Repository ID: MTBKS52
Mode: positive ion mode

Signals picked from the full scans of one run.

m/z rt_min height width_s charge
140.997 10.88 1.6e1 6 -
171.999 10.89 9.8e0 3 -
111.986 10.92 2.0e1 11 -
113.019 10.93 1.6e1 3 -
241.886 10.93 1.6e1 3 -
128.955 10.94 3.1e1 3 -
333.138 10.96 1.1e1 4 -
130.970 10.97 3.1e1 21 -
140.962 10.98 1.5e1 4 -
186.964 10.99 3.8e1 6 -
115.968 11.01 2.4e1 13 -
158.007 11.01 1.8e1 3 -
141.001 11.01 1.7e1 11 -
233.164 11.01 1.1e1 5 -
430.892 11.01 9.1e0 7 -
331.144 11.02 1.4e1 9 -
128.955 11.04 3.1e1 11 -
241.886 11.05 1.4e1 4 -
130.014 11.05 1.2e1 5 -
117.963 11.05 1.1e1 5 -
141.962 11.06 4.3e1 9 -
158.009 11.07 2.2e1 3 -
494.331 11.08 1.1e1 5 -
154.996 11.09 1.9e1 8 -
186.960 11.11 3.4e1 4 -
130.008 11.11 1.3e1 9 -
307.198 11.12 1.6e1 4 -
302.981 11.12 1.0e1 5 -
559.175 11.13 3.2e1 8 -
488.254 11.14 2.5e1 6 -
300.978 11.14 1.4e1 5 -
267.168 11.14 9.6e0 4 -
558.168 11.15 3.5e1 9 -
558.178 11.15 3.9e1 7 -
335.259 11.15 1.6e1 4 -
302.986 11.15 1.2e1 4 -
467.134 11.16 1.9e1 5 -
281.090 11.16 1.3e1 7 -
527.237 11.17 5.5e1 5 1
469.240 11.17 4.2e1 4 -
143.965 11.17 1.9e1 8 -
259.205 11.17 1.7e1 5 -
157.004 11.17 1.0e1 3 -
561.177 11.18 2.9e1 6 -
337.271 11.19 2.7e1 3 -
307.192 11.19 1.7e1 5 -
141.960 11.22 2.8e1 5 -
521.810 11.23 9.2e0 5 -
128.955 11.24 2.2e1 3 -
139.990 11.25 3.7e1 40 -
452.234 11.25 3.7e1 6 -
158.006 11.25 2.4e1 9 -
480.295 11.25 2.0e1 4 -
186.964 11.26 4.1e1 4 -
112.957 11.26 1.2e1 5 -
241.892 11.27 1.6e1 2 -
632.203 11.29 1.9e1 3 -
634.209 11.29 1.2e1 4 -
452.248 11.30 3.8e1 4 -
130.013 11.31 1.3e1 14 -
184.990 11.31 2.5e1 11 -
412.210 11.31 2.4e1 4 -
596.321 11.32 2.2e1 9 -
111.987 11.32 2.0e1 7 -
635.207 11.33 3.7e1 7 -
633.203 11.33 3.6e1 6 -
497.311 11.33 3.4e1 5 -
581.283 11.33 1.8e1 3 -
637.197 11.33 1.7e1 6 -
602.275 11.33 1.0e1 5 -
561.280 11.34 2.6e1 8 -
261.224 11.34 2.6e1 5 -
632.195 11.34 2.3e1 5 -
638.196 11.34 1.2e1 5 -
128.953 11.35 3.1e1 7 -
115.968 11.35 2.8e1 29 -
141.000 11.35 1.6e1 9 -
169.977 11.36 1.4e1 3 -
601.277 11.36 1.2e1 3 -
113.966 11.37 5.0e1 45 -
186.961 11.37 2.9e1 6 -
354.277 11.37 2.4e1 5 -
482.324 11.37 1.4e1 4 -
117.963 11.37 1.2e1 5 -
241.888 11.37 2.0e1 5 -
101.075 11.37 1.1e1 10 -
130.970 11.39 2.4e1 9 -
130.012 11.39 1.5e1 3 -
497.320 11.40 3.0e1 2 -
154.989 11.40 1.8e1 5 -
569.240 11.40 1.1e1 6 -
143.963 11.41 2.3e1 6 -
482.333 11.42 1.3e1 3 -
101.070 11.42 1.2e1 14 -
158.003 11.45 1.9e1 8 -
559.175 11.46 2.0e1 7 -
112.518 11.47 1.9e1 12 -
110.520 11.48 9.1e0 12 -
527.244 11.49 3.3e1 7 -
558.176 11.49 2.3e1 6 -
